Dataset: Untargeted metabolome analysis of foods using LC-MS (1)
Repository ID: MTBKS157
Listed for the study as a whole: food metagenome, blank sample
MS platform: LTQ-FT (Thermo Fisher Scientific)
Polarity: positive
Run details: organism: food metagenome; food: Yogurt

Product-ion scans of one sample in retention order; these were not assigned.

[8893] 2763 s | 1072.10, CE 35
337.305 (5566), 558.547 (1908), 754.633 (4434), 824.345 (3020), 841.544 (2627), 842.344 (2029), 1007.124 (2363), 1007.802 (3643), 1008.823 (7783), 1026.603 (3901), 1028.443 (10000), 1030.565 (2367), 1044.547 (5229), 1053.550 (9746)

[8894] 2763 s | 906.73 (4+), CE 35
341.310 (463), 1045.897 (996), 1094.801 (10000), 1127.249 (554), 1195.540 (1130)

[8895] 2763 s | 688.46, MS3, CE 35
251.063 (807), 347.284 (976), 364.440 (563), 365.331 (1888), 392.356 (520), 438.331 (617), 461.445 (1350), 478.340 (10000), 546.350 (1102), 575.509 (2834), 653.572 (652), 660.541 (4526), 670.422 (1556), 671.454 (6396)

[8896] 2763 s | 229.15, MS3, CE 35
69.897 (10000), 131.754 (734), 183.164 (8257), 211.249 (1273)

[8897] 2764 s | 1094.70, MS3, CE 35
847.508 (2068), 968.903 (1610), 977.674 (1498), 996.215 (3435), 1001.973 (1854), 1011.476 (1101), 1018.789 (1278), 1024.838 (3691), 1039.709 (979), 1045.656 (10000), 1049.281 (1510), 1057.120 (1842), 1077.854 (1171), 1079.525 (1989)

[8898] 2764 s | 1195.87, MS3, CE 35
659.403 (4468), 831.635 (2246), 864.460 (3950), 868.081 (6851), 879.619 (2515), 889.720 (2842), 946.606 (3118), 965.860 (2507), 1009.645 (1630), 1017.688 (2935), 1121.849 (4600), 1138.715 (3525), 1173.376 (1989), 1178.354 (10000)

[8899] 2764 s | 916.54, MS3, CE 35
478.470 (991), 593.412 (724), 607.473 (1385), 666.566 (873), 688.523 (1116), 689.549 (941), 706.423 (10000), 774.475 (562), 787.549 (496), 803.549 (2524), 871.577 (608), 888.626 (6558), 898.501 (1047), 899.654 (4673)

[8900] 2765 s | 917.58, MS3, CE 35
478.176 (2052), 608.498 (1676), 662.332 (2583), 689.606 (2500), 690.420 (2632), 706.498 (3889), 707.568 (10000), 775.456 (1359), 803.636 (1609), 804.530 (4341), 831.206 (1285), 889.713 (5356), 899.547 (6001), 900.470 (7314)

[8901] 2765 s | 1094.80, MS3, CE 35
706.467 (1110), 953.298 (555), 955.102 (588), 982.176 (640), 987.411 (837), 996.243 (759), 1002.175 (1260), 1019.125 (1449), 1024.816 (2644), 1039.699 (710), 1045.779 (10000), 1047.671 (673), 1057.029 (656), 1079.757 (1711)

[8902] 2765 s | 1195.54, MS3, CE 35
828.977 (6167), 860.661 (5786), 987.058 (4348), 1002.556 (6758), 1022.503 (9922), 1025.923 (6558), 1096.068 (4775), 1116.758 (6943), 1137.188 (5439), 1138.655 (7539), 1145.519 (10000), 1157.770 (4475), 1178.387 (6445), 1186.172 (7114)

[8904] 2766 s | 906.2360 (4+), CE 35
829.685 (1138), 872.225 (690), 985.276 (1812), 1045.436 (683), 1067.007 (1440), 1094.731 (10000), 1131.144 (1400), 1195.632 (7593), 1863.502 (1060), 1918.022 (1029), 1919.624 (2036), 1950.213 (956), 1986.108 (1562), 1987.528 (1711)

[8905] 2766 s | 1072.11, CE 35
313.823 (1064), 502.050 (1002), 524.362 (959), 754.390 (2205), 828.261 (1998), 841.654 (4492), 842.524 (1929), 926.130 (2189), 972.983 (1428), 1008.408 (10000), 1036.700 (3149), 1043.599 (3965), 1053.075 (1780), 1054.593 (1708)

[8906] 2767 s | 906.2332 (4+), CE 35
1045.892 (745), 1094.902 (10000), 1195.521 (1042)

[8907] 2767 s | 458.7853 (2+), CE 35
229.118 (3196), 393.295 (2157), 450.020 (1775), 478.244 (493), 688.444 (10000), 689.428 (1777)

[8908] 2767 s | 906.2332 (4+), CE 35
341.248 (450), 1046.019 (701), 1094.950 (10000)

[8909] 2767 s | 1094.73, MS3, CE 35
706.738 (962), 829.918 (4141), 969.540 (6304), 975.249 (3037), 993.436 (3086), 1008.893 (10000), 1019.799 (4971), 1047.718 (9458), 1074.592 (2200), 1076.442 (1422), 1079.820 (1771)

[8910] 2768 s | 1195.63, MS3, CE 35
328.702 (2849), 816.457 (4521), 839.484 (3179), 934.679 (6816), 1124.766 (10000), 1177.507 (5459)

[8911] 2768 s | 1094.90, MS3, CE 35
706.565 (1053), 847.881 (685), 952.973 (927), 987.391 (860), 995.995 (2001), 1002.102 (1201), 1019.349 (1948), 1024.496 (1361), 1025.104 (2583), 1036.545 (1015), 1039.970 (977), 1045.760 (10000), 1057.242 (1567), 1079.781 (2847)

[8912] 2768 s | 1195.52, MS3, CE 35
538.421 (3303), 606.083 (4565), 625.434 (3604), 692.001 (10000), 757.690 (8071), 956.768 (5195), 971.819 (5459), 1026.153 (4470), 1065.146 (5068), 1067.037 (4614), 1131.927 (4563), 1137.845 (4409), 1145.798 (7339), 1181.201 (4492)

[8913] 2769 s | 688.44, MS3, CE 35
251.198 (807), 347.214 (1041), 365.305 (1914), 438.312 (496), 450.345 (685), 460.581 (403), 461.477 (1263), 478.285 (10000), 546.262 (914), 575.457 (2228), 653.563 (497), 660.513 (3508), 670.506 (2074), 671.550 (4919)

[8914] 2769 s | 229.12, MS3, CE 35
69.977 (10000), 85.621 (642), 119.639 (1659), 132.042 (465), 145.771 (430), 183.167 (7061)

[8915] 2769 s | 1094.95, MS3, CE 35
706.581 (1082), 847.692 (484), 952.690 (577), 954.913 (748), 987.283 (760), 996.036 (1190), 1002.108 (1160), 1019.143 (1037), 1024.892 (2423), 1036.311 (428), 1039.734 (649), 1045.850 (10000), 1057.381 (1531), 1079.702 (1273)

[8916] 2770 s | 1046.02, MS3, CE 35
524.353 (2368), 706.621 (1149), 869.257 (1086), 870.935 (3596), 928.847 (1594), 941.610 (1459), 956.130 (1599), 963.122 (2052), 996.546 (10000), 1001.848 (2676), 1002.719 (3357), 1008.380 (1576), 1019.369 (4631), 1030.733 (2571)

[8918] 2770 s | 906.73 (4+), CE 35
1045.874 (759), 1094.828 (10000), 1127.195 (549), 1195.415 (440), 1904.127 (552), 1962.186 (466)

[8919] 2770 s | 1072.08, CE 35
694.266 (4578), 732.418 (4275), 754.529 (4275), 787.799 (3167), 835.669 (2268), 954.338 (6392), 1007.516 (10000), 1008.977 (3208), 1020.255 (6250), 1026.334 (2556), 1029.921 (3057), 1041.320 (2157), 1041.951 (3291), 1053.616 (8823)

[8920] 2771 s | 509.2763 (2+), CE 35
230.880 (756), 318.075 (963), 333.153 (868), 378.127 (3486), 434.672 (6479), 443.652 (4866), 475.306 (1083), 491.336 (651), 543.373 (1715), 640.566 (10000), 700.423 (4966), 769.494 (842), 787.484 (1099), 886.508 (4121)

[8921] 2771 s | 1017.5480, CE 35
640.443 (10000), 656.531 (436), 787.471 (6846), 868.516 (1074), 885.963 (634), 886.570 (7319), 999.542 (640)

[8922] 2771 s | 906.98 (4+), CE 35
341.225 (453), 1046.008 (1118), 1094.989 (10000), 1127.312 (477)

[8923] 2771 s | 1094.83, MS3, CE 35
706.351 (592), 848.048 (555), 962.483 (569), 963.268 (560), 996.241 (2098), 1002.132 (1744), 1009.461 (659), 1018.652 (868), 1024.793 (2703), 1036.176 (916), 1045.753 (10000), 1057.190 (1976), 1062.374 (646), 1079.702 (2244)

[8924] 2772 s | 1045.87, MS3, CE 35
331.196 (412), 365.703 (2141), 498.421 (1698), 707.913 (1174), 807.668 (784), 884.673 (1847), 920.099 (2791), 941.542 (1759), 955.034 (3899), 987.602 (10000), 996.232 (4377), 1001.756 (1940), 1002.527 (2695), 1020.678 (2278)

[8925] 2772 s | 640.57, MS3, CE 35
305.204 (952), 323.230 (3501), 392.377 (1029), 410.255 (2151), 412.247 (951), 428.446 (1488), 463.381 (964), 479.403 (1226), 481.235 (2576), 491.368 (10000), 509.265 (7554), 527.363 (1331), 543.439 (4111), 622.492 (5288)

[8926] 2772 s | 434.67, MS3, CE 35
223.203 (819), 226.195 (555), 230.948 (1462), 295.390 (670), 322.882 (759), 361.402 (931), 362.599 (807), 370.637 (1451), 379.224 (527), 385.179 (10000), 399.130 (596), 412.035 (903), 420.814 (1938)

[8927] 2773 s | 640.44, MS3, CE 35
226.077 (873), 315.182 (1157), 323.235 (2284), 392.119 (1052), 410.214 (3257), 412.058 (1003), 428.394 (2751), 479.383 (2339), 481.359 (2991), 491.372 (10000), 509.429 (9136), 527.548 (1616), 543.425 (5737), 622.478 (3711)

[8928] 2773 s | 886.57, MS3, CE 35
323.253 (2085), 491.346 (1171), 509.312 (667), 590.396 (952), 608.490 (2944), 739.509 (1801), 755.697 (518), 787.546 (801), 838.335 (510), 841.539 (1030), 851.486 (1893), 858.540 (2915), 868.473 (10000), 869.568 (2776)

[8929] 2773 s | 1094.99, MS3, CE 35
706.575 (1284), 981.938 (1357), 986.901 (923), 996.143 (1664), 1002.203 (1526), 1018.588 (790), 1019.730 (894), 1024.881 (2261), 1025.657 (860), 1036.347 (1061), 1045.781 (10000), 1057.369 (1572), 1079.765 (776), 1080.450 (841)

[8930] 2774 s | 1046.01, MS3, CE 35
524.458 (3330), 706.613 (3621), 742.265 (1731), 903.286 (2812), 938.579 (1605), 961.202 (2019), 965.692 (3826), 968.994 (2195), 990.668 (1584), 996.295 (10000), 997.099 (3274), 1002.034 (9321), 1019.401 (2900), 1025.712 (1489)

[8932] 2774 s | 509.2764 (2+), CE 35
231.023 (687), 318.244 (778), 333.193 (1141), 378.073 (3938), 434.702 (5498), 443.673 (4951), 475.153 (1039), 500.316 (729), 543.407 (1628), 640.461 (10000), 700.379 (4258), 769.330 (556), 787.433 (1122), 886.523 (4204)

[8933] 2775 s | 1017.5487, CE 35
509.389 (471), 640.513 (10000), 656.445 (455), 700.460 (659), 787.438 (7183), 868.430 (1172), 886.459 (7676), 999.529 (733)

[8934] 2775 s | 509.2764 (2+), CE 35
318.166 (1192), 333.073 (1025), 378.111 (4348), 434.821 (7139), 443.792 (5947), 475.338 (1000), 500.251 (1130), 640.483 (10000), 641.542 (2007), 700.342 (4880), 701.463 (1255), 787.454 (1112), 886.425 (3662), 887.526 (1168)

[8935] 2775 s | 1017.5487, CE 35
509.338 (436), 640.437 (10000), 641.565 (5796), 700.320 (622), 701.461 (445), 787.426 (5488), 788.557 (4399), 868.394 (1060), 869.459 (764), 886.517 (6421), 887.529 (6050), 1000.639 (516)

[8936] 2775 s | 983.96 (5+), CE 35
864.255 (6382), 937.631 (5532), 941.747 (6494), 960.259 (9971), 1043.955 (10000), 1119.373 (4221), 1151.894 (6343), 1171.670 (5601), 1217.324 (4548), 1255.088 (4746), 1274.182 (2913), 1920.677 (5684), 1987.608 (7046), 1993.943 (5635)

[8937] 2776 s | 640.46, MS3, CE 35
305.178 (1254), 323.230 (2195), 392.250 (1373), 394.340 (738), 410.333 (2827), 428.448 (1030), 463.382 (1246), 479.398 (1398), 481.417 (2749), 491.324 (10000), 509.324 (6626), 527.338 (1686), 543.334 (2532), 622.400 (3611)

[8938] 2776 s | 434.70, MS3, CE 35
203.223 (1802), 230.913 (2285), 279.047 (441), 323.445 (593), 343.322 (692), 350.502 (925), 378.048 (2021), 379.361 (1328), 385.282 (10000), 386.263 (522), 387.560 (412), 392.318 (1350), 399.170 (1182), 420.648 (6768)

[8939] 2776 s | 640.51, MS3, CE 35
295.192 (869), 305.300 (1016), 323.160 (2039), 392.319 (1263), 410.243 (2244), 428.204 (1091), 463.497 (1339), 479.286 (1365), 481.330 (2913), 491.396 (10000), 509.301 (8760), 527.447 (1782), 543.344 (3459), 622.483 (2180)

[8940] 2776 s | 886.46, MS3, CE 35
323.301 (1891), 410.193 (548), 470.262 (709), 509.571 (457), 601.339 (500), 608.501 (1685), 739.518 (942), 787.416 (716), 810.560 (667), 851.029 (510), 851.667 (884), 858.657 (2397), 868.450 (10000), 869.539 (1842)

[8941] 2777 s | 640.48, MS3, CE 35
305.227 (1151), 323.239 (1738), 392.219 (2109), 410.294 (1700), 428.424 (1102), 463.177 (2061), 479.471 (2893), 481.500 (3096), 491.351 (10000), 509.318 (8315), 527.389 (3123), 543.397 (3660), 604.757 (1093), 622.510 (3059)

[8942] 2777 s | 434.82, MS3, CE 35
155.177 (540), 203.066 (929), 251.267 (469), 268.490 (1209), 336.972 (484), 350.651 (2178), 378.112 (1923), 379.383 (919), 385.319 (10000), 386.466 (765), 398.846 (556), 411.677 (757), 420.555 (6724), 421.600 (521)

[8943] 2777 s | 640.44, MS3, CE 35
323.269 (1066), 392.324 (1925), 410.320 (1917), 428.467 (1300), 463.310 (1792), 479.438 (1248), 481.443 (1813), 491.329 (10000), 492.347 (1991), 509.351 (7964), 510.460 (974), 527.299 (922), 543.438 (3154), 622.505 (4045)

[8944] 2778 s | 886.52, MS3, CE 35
268.027 (914), 323.225 (2754), 491.585 (1143), 509.615 (1212), 608.301 (4858), 675.056 (1143), 688.678 (1342), 755.516 (2808), 757.421 (1161), 789.267 (1720), 851.224 (1592), 858.668 (4072), 868.485 (10000), 869.616 (1726)

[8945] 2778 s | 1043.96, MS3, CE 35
356.254 (515), 410.254 (717), 566.954 (718), 670.201 (542), 691.540 (671), 719.532 (1769), 820.681 (663), 848.735 (1895), 976.705 (1672), 989.388 (1952), 992.561 (1130), 1002.534 (872), 1011.901 (10000), 1012.751 (727)

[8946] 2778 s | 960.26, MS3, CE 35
410.343 (1993), 479.123 (1715), 530.373 (1793), 607.656 (1852), 625.614 (1752), 682.749 (1654), 781.478 (1415), 804.180 (3008), 825.163 (868), 863.982 (8813), 895.357 (8193), 914.956 (10000), 921.784 (3359), 936.767 (2866)

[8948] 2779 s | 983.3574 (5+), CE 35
864.270 (4336), 937.304 (6108), 941.467 (8262), 955.651 (5425), 960.062 (10000), 1011.892 (4138), 1043.732 (4275), 1119.226 (7061), 1151.926 (7593), 1171.676 (4944), 1918.702 (4680), 1964.627 (4851), 1967.310 (7588), 1998.223 (3938)

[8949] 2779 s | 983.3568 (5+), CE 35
864.253 (3286), 937.470 (3511), 941.439 (6196), 955.817 (5054), 960.064 (10000), 1004.822 (2915), 1011.793 (3706), 1043.897 (6797), 1066.232 (3235), 1119.075 (7524), 1151.955 (8657), 1171.702 (4849), 1217.208 (3196), 1255.022 (3508)

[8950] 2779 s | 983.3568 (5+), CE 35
864.351 (3340), 937.676 (3567), 941.616 (6104), 955.921 (4092), 960.222 (9092), 1011.934 (2006), 1043.922 (6558), 1066.280 (2729), 1119.306 (6299), 1151.916 (10000), 1171.823 (5117), 1217.156 (2727), 1255.062 (3069), 1274.089 (3218)

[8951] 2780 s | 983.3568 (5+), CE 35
1906.583 (7212), 1927.142 (2766), 1927.993 (1469), 1930.413 (3943), 1938.938 (10000), 1958.390 (1366), 1969.921 (8574), 1975.566 (4116), 1976.249 (4360), 1984.440 (2036), 1991.909 (4543), 1995.152 (2534), 1996.768 (1511), 1998.507 (1345)

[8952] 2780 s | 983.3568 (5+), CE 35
864.413 (5117), 937.717 (4385), 941.599 (7998), 955.926 (6562), 960.267 (10000), 1012.014 (4900), 1044.031 (9565), 1066.533 (3799), 1119.289 (9219), 1151.650 (4514), 1152.298 (7158), 1171.943 (5146), 1217.457 (5918), 1953.429 (4285)

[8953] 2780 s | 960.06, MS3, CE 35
324.339 (2366), 370.151 (550), 574.138 (804), 615.803 (3889), 702.695 (758), 892.063 (739), 913.845 (6362), 941.425 (4744), 943.093 (10000)

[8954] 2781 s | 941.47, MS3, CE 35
579.143 (1753), 621.693 (987), 642.877 (1802), 689.086 (1161), 757.334 (1311), 768.106 (1103), 770.953 (2408), 807.590 (9209), 836.271 (6074), 884.034 (3452), 885.087 (3298), 887.636 (10000), 913.088 (2200), 926.757 (1199)

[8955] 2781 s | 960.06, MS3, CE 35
513.365 (1605), 615.629 (1479), 685.703 (1344), 757.851 (823), 782.013 (639), 799.553 (4624), 863.814 (4438), 895.670 (481), 931.806 (10000), 940.327 (3508)

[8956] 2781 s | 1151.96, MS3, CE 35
467.321 (3672), 778.493 (3823), 904.793 (5669), 975.214 (5713), 1016.672 (3538), 1052.825 (2622), 1056.439 (2323), 1097.599 (10000), 1101.178 (2688), 1114.043 (6997), 1118.939 (3328), 1136.468 (5000), 1137.689 (4016), 1139.965 (9023)

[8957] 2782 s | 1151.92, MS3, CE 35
640.412 (5718), 806.579 (5952), 917.574 (8101), 1006.539 (6592), 1017.474 (8555), 1034.757 (6704), 1040.938 (8921), 1047.534 (6406), 1052.682 (6821), 1063.705 (6460), 1065.007 (10000), 1066.586 (8247), 1117.748 (6963), 1133.895 (8701)

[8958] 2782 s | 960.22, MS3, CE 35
458.334 (474), 489.366 (775), 626.405 (645), 682.117 (1572), 706.246 (1520), 781.487 (2461), 864.224 (2957), 864.980 (1309), 900.673 (1500), 931.858 (1210), 934.109 (5903), 937.252 (10000), 941.315 (5928), 949.903 (3274)

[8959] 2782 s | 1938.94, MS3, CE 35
1817.434 (2798), 1832.602 (4089), 1870.883 (2808), 1890.510 (7676), 1893.143 (4839), 1893.748 (2881), 1895.962 (5503), 1899.680 (2637), 1912.769 (3503), 1920.089 (9077), 1921.828 (4299), 1923.620 (6309), 1926.637 (2717), 1934.822 (10000)

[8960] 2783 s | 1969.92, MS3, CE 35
1885.582 (1805), 1886.426 (2207), 1915.364 (6772), 1920.705 (1066), 1922.761 (1133), 1932.092 (1637), 1934.472 (2334), 1936.599 (3157), 1939.333 (1261), 1949.899 (3943), 1951.774 (6431), 1954.149 (10000), 1961.438 (1367), 1963.529 (1741)

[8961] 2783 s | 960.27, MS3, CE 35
517.846 (5537), 672.593 (3086), 730.883 (4736), 781.674 (2925), 799.747 (10000), 833.079 (2549), 864.295 (7534), 865.672 (1505), 887.818 (6479), 911.116 (2471), 918.291 (2423), 921.704 (1676), 937.836 (4543), 941.324 (3970)

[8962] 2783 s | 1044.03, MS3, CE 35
410.402 (1284), 431.221 (1602), 719.341 (5635), 766.647 (1335), 827.392 (1387), 848.683 (2908), 849.655 (2379), 879.980 (1696), 903.902 (1431), 968.621 (1416), 974.629 (5620), 976.278 (2756), 996.913 (2050), 1011.853 (10000)

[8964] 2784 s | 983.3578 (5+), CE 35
941.470 (7646), 955.861 (4900), 960.060 (5674), 1043.784 (7832), 1108.791 (4368), 1119.059 (5762), 1151.826 (10000), 1171.570 (7520), 1217.353 (5913), 1254.791 (3984), 1273.814 (5723), 1977.041 (5635), 1981.844 (5669), 1988.616 (9492)

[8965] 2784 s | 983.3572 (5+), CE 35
864.137 (3425), 937.339 (5464), 941.348 (5933), 955.753 (4692), 960.021 (8760), 1004.653 (3140), 1011.773 (4111), 1043.843 (8696), 1119.111 (7852), 1151.843 (10000), 1171.596 (5342), 1217.169 (4592), 1254.741 (3577), 1273.950 (2686)

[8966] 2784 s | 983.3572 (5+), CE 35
864.343 (4336), 937.712 (4355), 941.630 (6406), 955.906 (3599), 960.245 (9878), 1011.949 (3499), 1044.011 (10000), 1066.303 (3711), 1109.046 (3765), 1119.325 (9692), 1151.664 (3745), 1152.320 (7705), 1171.697 (4778), 1217.453 (4609)

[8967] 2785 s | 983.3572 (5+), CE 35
1926.634 (10000), 1931.046 (1783), 1941.556 (4980), 1945.138 (2900), 1963.279 (9746), 1981.154 (1940), 1981.952 (1598), 1986.519 (2008), 1987.228 (2452), 1994.033 (2952), 1996.080 (1783), 1996.970 (7812), 1997.977 (8428), 1999.852 (2615)

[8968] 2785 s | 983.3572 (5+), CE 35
864.410 (4414), 937.643 (4080), 941.647 (6353), 955.840 (4712), 960.186 (7832), 1004.920 (2751), 1011.914 (4136), 1044.030 (10000), 1119.343 (6279), 1152.071 (7539), 1171.827 (4648), 1217.463 (3960), 1255.178 (4197), 1949.830 (2246)

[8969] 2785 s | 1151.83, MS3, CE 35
512.482 (5493), 544.957 (7939), 625.887 (7373), 682.353 (6270), 873.421 (3892), 1006.767 (4199), 1041.125 (10000), 1126.477 (8379), 1131.521 (8877), 1134.738 (3887)

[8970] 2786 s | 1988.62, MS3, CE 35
1855.083 (2512), 1901.094 (2830), 1924.968 (3813), 1937.360 (10000), 1940.895 (2456), 1953.042 (1530), 1957.615 (9248), 1959.728 (1895), 1961.097 (4495), 1972.340 (7856), 1973.108 (1754), 1977.060 (2408), 1984.090 (5249), 1985.294 (1464)

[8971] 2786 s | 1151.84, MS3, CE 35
711.407 (1959), 814.449 (4150), 909.509 (3389), 930.649 (2666), 1006.834 (3594), 1053.240 (10000), 1059.127 (3499), 1076.302 (3269), 1108.426 (2456), 1114.395 (2289), 1122.099 (2448), 1133.946 (7334), 1134.612 (3032), 1136.777 (5386)

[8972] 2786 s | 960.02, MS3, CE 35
512.527 (1147), 584.063 (2048), 606.023 (574), 624.601 (533), 671.312 (624), 759.131 (5508), 781.719 (5874), 825.761 (2097), 831.759 (1129), 864.197 (3425), 887.209 (5464), 937.786 (5771), 941.611 (10000)

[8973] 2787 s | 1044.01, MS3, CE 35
719.608 (2900), 726.700 (745), 824.484 (1260), 848.546 (1487), 870.276 (966), 894.732 (772), 930.432 (748), 936.646 (850), 973.881 (1227), 975.591 (1442), 994.700 (2435), 998.823 (726), 1004.072 (1400), 1011.841 (10000)

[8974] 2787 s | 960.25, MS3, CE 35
340.448 (1370), 418.829 (1532), 608.413 (1399), 625.509 (1934), 669.853 (1357), 759.301 (2471), 821.230 (2042), 823.166 (1572), 864.187 (3154), 915.069 (1338), 921.383 (1097), 922.199 (1652), 937.328 (2703), 941.297 (10000)

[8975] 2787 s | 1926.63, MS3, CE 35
1727.254 (1194), 1774.763 (5518), 1796.183 (1952), 1815.458 (2781), 1830.096 (2437), 1860.596 (10000), 1861.733 (1996), 1866.708 (2468), 1867.641 (1517), 1871.277 (1770), 1876.883 (1249), 1878.698 (1311), 1899.602 (1302), 1920.370 (5469)

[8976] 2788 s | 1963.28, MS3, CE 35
1860.281 (5703), 1861.678 (1664), 1874.902 (4473), 1882.173 (10000), 1902.118 (2490), 1903.975 (8271), 1921.259 (2272), 1922.801 (2676), 1928.057 (1871), 1934.367 (5386), 1936.120 (4895), 1940.576 (4673), 1945.386 (3545), 1947.476 (6206)

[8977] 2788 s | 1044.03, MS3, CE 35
479.619 (4685), 682.152 (7954), 719.482 (2808), 720.789 (3721), 813.181 (2360), 848.560 (8428), 936.623 (3572), 951.784 (2778), 973.990 (4841), 976.370 (5137), 976.981 (2617), 977.651 (10000), 1002.727 (4568), 1012.412 (7407)

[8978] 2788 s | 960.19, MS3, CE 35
458.147 (1439), 504.102 (1462), 580.313 (1223), 617.535 (1204), 702.575 (1000), 781.772 (5273), 863.914 (10000), 864.718 (1857), 895.527 (2866), 913.440 (2656), 921.574 (2993), 936.733 (1226), 937.707 (7222), 949.492 (1924)

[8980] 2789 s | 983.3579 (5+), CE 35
864.206 (3674), 937.536 (4119), 941.484 (3291), 955.777 (2700), 960.048 (5176), 1011.800 (2761), 1043.766 (3474), 1108.840 (2220), 1119.031 (3994), 1151.820 (4561), 1171.550 (3101), 1254.874 (2258), 1273.897 (2499), 1969.499 (10000)

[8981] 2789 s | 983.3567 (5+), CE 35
864.249 (4929), 937.605 (4355), 941.618 (6113), 955.872 (3853), 960.215 (10000), 1044.017 (9258), 1066.247 (3311), 1119.242 (7134), 1151.623 (3623), 1152.273 (8594), 1171.828 (5986), 1217.347 (3345), 1255.042 (4209), 1274.334 (3655)

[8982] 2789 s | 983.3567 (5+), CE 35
1930.347 (1223), 1932.261 (2510), 1933.539 (1116), 1954.516 (10000), 1955.920 (8096), 1959.576 (1504), 1970.129 (1058), 1973.944 (1284), 1975.974 (3333), 1977.266 (768), 1978.667 (1874), 1981.117 (6211), 1993.161 (1211), 1998.155 (3657)

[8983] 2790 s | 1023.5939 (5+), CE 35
1832.050 (3630), 1857.529 (2469), 1892.583 (1790), 1925.757 (1794), 1928.292 (1547), 1955.089 (5220), 1963.064 (7148), 1969.792 (3835), 1977.421 (5674), 1979.444 (2258), 1984.743 (3933), 1990.337 (10000), 1998.391 (4443), 1999.608 (2852)

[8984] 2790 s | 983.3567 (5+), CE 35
864.392 (4180), 913.366 (1882), 937.684 (4568), 941.629 (6133), 955.831 (4597), 960.293 (7764), 1012.008 (2903), 1043.991 (7305), 1066.139 (2206), 1119.324 (6431), 1152.194 (10000), 1171.879 (4844), 1217.549 (4573), 1255.167 (3689)

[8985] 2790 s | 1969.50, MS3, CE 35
1870.960 (3188), 1895.396 (8130), 1901.805 (8965), 1912.910 (2773), 1913.603 (10000), 1925.955 (6855), 1929.773 (3052), 1932.615 (7661), 1937.423 (3860), 1946.815 (3950), 1953.778 (6162), 1956.012 (3486), 1957.982 (2708), 1961.794 (6489)

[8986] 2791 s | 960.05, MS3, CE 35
731.521 (8398), 916.753 (10000)

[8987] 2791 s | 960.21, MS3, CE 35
405.159 (813), 496.392 (562), 567.510 (718), 624.993 (737), 680.539 (1404), 711.605 (1106), 731.133 (547), 864.134 (10000), 865.054 (1204), 902.178 (787), 913.177 (3130), 937.629 (1841), 940.329 (921), 941.316 (5757)

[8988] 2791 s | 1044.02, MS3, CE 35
407.431 (789), 410.340 (1133), 523.554 (1191), 643.703 (794), 719.702 (2311), 848.529 (694), 944.141 (823), 946.416 (1389), 974.758 (1302), 976.663 (845), 977.697 (1061), 996.640 (1287), 1011.697 (10000), 1012.391 (2357)

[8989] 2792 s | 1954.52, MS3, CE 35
1828.457 (425), 1902.593 (895), 1915.933 (723), 1919.092 (2576), 1922.358 (1843), 1923.659 (480), 1935.575 (739), 1936.908 (1831), 1939.291 (812), 1942.615 (699), 1943.498 (10000), 1945.266 (618), 1949.598 (820), 1952.064 (1730)
